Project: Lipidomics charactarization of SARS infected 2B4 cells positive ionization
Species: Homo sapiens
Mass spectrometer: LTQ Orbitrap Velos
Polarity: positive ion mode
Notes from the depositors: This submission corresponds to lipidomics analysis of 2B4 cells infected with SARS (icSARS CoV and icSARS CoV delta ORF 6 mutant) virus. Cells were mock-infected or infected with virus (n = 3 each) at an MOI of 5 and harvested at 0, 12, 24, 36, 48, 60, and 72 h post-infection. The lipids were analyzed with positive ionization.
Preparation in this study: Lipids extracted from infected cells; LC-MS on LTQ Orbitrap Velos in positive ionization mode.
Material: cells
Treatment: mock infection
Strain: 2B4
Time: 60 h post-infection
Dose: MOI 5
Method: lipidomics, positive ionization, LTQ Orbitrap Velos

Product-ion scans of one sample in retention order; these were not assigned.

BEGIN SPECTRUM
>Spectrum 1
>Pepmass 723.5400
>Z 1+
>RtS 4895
Product m/z  abundance
295.260  2.3
327.034  3.1
364.307  7.1
365.288  20.1
384.310  3.4
440.422  3.9
459.458  2.3
515.989  3.4
560.062  4.1
577.707  9.8
587.817  10.4
591.157  3.3
596.426  6.5
597.401  13.8
599.525  100.0
600.332  6.1
608.560  5.4
620.828  3.0
625.653  28.3
663.217  12.0
664.610  28.3
678.421  3.8
679.682  4.3
681.047  8.8
696.463  2.9
705.469  24.9
706.677  15.2
708.610  4.2
END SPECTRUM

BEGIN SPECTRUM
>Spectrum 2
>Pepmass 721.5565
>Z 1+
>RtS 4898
Product m/z  abundance
184.001  100.0
185.021  6.7
274.122  5.4
363.336  3.9
369.205  3.3
377.184  3.5
381.422  5.2
397.477  7.4
408.330  9.0
419.191  3.0
451.380  3.0
469.308  8.6
579.692  4.1
581.472  6.7
589.424  4.7
595.471  93.7
596.533  8.6
597.574  29.6
599.052  7.5
606.441  56.0
607.136  5.5
609.615  6.5
650.651  6.9
661.533  20.3
662.668  3.3
669.605  9.0
704.496  16.0
705.133  10.0
END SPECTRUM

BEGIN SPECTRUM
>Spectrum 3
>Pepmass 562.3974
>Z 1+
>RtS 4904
Product m/z  abundance
236.221  6.0
254.188  4.3
256.086  11.7
273.740  11.4
280.287  18.7
282.209  6.0
297.154  4.1
299.242  12.7
305.191  9.1
324.305  14.9
325.347  8.6
326.187  11.9
337.009  6.4
362.187  3.8
364.378  10.2
390.085  8.1
413.463  5.1
418.493  3.8
421.298  5.1
444.707  6.0
475.057  14.1
502.694  10.6
506.209  4.7
531.994  5.9
534.199  5.1
535.157  19.9
544.452  100.0
545.471  15.6
END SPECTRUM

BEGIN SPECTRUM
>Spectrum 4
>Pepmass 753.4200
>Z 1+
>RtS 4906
Product m/z  abundance
207.189  2.8
338.180  3.0
339.974  10.6
361.272  52.0
362.368  25.1
364.247  10.3
365.295  13.0
366.355  2.6
379.432  42.4
389.393  3.7
390.311  13.3
392.231  96.9
393.265  100.0
481.431  2.6
484.196  2.7
485.425  3.1
507.510  3.7
570.557  2.9
578.516  2.9
611.639  5.1
612.750  3.7
629.526  3.0
630.468  3.4
651.709  3.3
694.557  6.5
710.571  13.1
735.530  60.7
736.379  10.3
END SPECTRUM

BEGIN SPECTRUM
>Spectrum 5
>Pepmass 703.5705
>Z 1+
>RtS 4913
Product m/z  abundance
184.000  100.0
339.311  2.2
340.283  3.6
364.334  9.6
365.315  10.6
392.431  1.2
399.741  1.4
425.385  1.0
429.373  1.7
575.536  1.3
577.423  1.7
605.617  1.4
685.634  18.1
686.566  1.9
695.106  2.3
END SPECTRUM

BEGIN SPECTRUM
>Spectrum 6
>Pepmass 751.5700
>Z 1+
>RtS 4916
Product m/z  abundance
277.324  10.3
327.720  7.5
359.178  7.2
361.138  17.6
362.355  11.9
364.299  100.0
365.284  63.7
366.332  6.1
387.272  29.5
388.303  56.2
390.278  65.7
391.316  54.2
392.315  26.0
393.333  30.1
403.453  5.2
494.711  5.0
510.414  10.5
511.362  5.3
609.718  6.8
610.673  22.8
627.690  18.9
650.733  7.2
708.706  19.8
709.541  11.8
714.445  4.3
726.367  5.7
733.650  33.2
743.032  5.8
END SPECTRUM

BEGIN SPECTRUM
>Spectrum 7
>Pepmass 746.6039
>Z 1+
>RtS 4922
Product m/z  abundance
183.989  100.0
184.891  2.9
386.302  1.5
434.248  1.5
482.308  1.3
603.475  1.5
605.574  98.5
606.636  5.5
622.649  1.2
623.635  3.2
649.595  2.5
670.463  1.2
703.565  16.8
704.588  2.0
728.493  1.8
729.508  2.7
END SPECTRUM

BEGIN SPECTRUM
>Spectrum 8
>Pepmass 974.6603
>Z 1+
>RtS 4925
Product m/z  abundance
289.280  16.5
400.083  9.2
592.250  6.3
603.728  9.2
619.789  7.3
627.461  10.5
629.772  7.9
633.891  7.4
653.513  7.0
655.739  100.0
675.662  24.7
677.491  5.1
766.689  11.3
784.534  4.6
789.417  5.9
812.904  24.6
824.772  18.6
838.635  22.0
839.566  14.0
843.609  28.4
861.424  18.0
862.648  14.3
892.638  35.8
914.385  20.7
915.126  16.0
958.141  10.0
END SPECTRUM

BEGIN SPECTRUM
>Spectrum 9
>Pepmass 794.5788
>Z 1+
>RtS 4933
Product m/z  abundance
184.042  74.2
264.268  3.4
438.374  3.6
457.296  17.3
459.364  16.9
460.101  3.1
465.447  3.2
495.486  20.4
508.589  4.3
509.562  11.4
520.744  3.0
521.568  48.7
522.605  7.2
523.588  80.5
535.603  11.1
537.537  11.2
549.538  33.9
551.626  11.2
577.545  5.7
614.715  9.2
623.785  3.0
632.799  3.8
651.577  4.1
653.674  100.0
735.659  63.1
736.600  3.4
776.646  10.5
777.645  18.0
END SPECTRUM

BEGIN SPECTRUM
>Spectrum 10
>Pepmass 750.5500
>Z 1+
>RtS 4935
Product m/z  abundance
184.166  3.0
185.165  1.4
266.237  5.0
267.108  1.5
359.302  10.8
361.370  21.2
364.256  100.0
365.237  11.9
366.216  2.0
386.476  2.9
387.312  57.3
390.266  76.2
391.127  2.9
392.320  24.4
457.170  2.1
466.333  3.1
485.019  1.8
508.468  2.0
544.381  1.4
565.606  1.6
609.602  16.3
625.674  2.9
626.718  13.4
652.490  2.4
669.434  2.6
707.668  2.0
732.575  39.9
733.707  2.8
END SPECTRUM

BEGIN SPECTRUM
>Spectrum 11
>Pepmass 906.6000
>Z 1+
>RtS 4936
Product m/z  abundance
283.188  23.7
286.998  32.2
288.075  12.9
301.150  10.2
305.088  9.3
324.089  14.1
551.630  13.8
577.914  28.3
579.582  43.1
599.542  9.3
601.613  12.9
605.541  99.2
606.737  35.0
607.688  53.2
625.472  15.7
633.501  24.6
635.434  21.8
646.613  47.0
761.532  10.0
770.788  13.2
782.755  12.1
784.693  10.6
786.443  8.2
821.660  100.0
882.112  7.8
889.054  39.7
889.889  58.2
896.415  8.2
END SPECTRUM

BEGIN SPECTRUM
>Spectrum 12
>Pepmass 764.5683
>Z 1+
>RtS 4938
Product m/z  abundance
184.045  18.9
185.094  9.9
186.128  2.5
326.326  2.4
373.343  2.7
378.338  14.1
387.448  5.3
404.316  2.8
467.665  7.3
478.355  4.4
493.513  39.4
508.486  2.9
521.378  9.8
524.438  2.3
543.564  4.2
547.586  5.0
578.850  3.2
579.655  7.4
611.921  2.5
623.618  100.0
629.544  6.7
640.647  3.8
705.599  16.0
709.603  3.0
721.610  6.5
729.815  4.5
746.624  9.8
747.554  10.0
END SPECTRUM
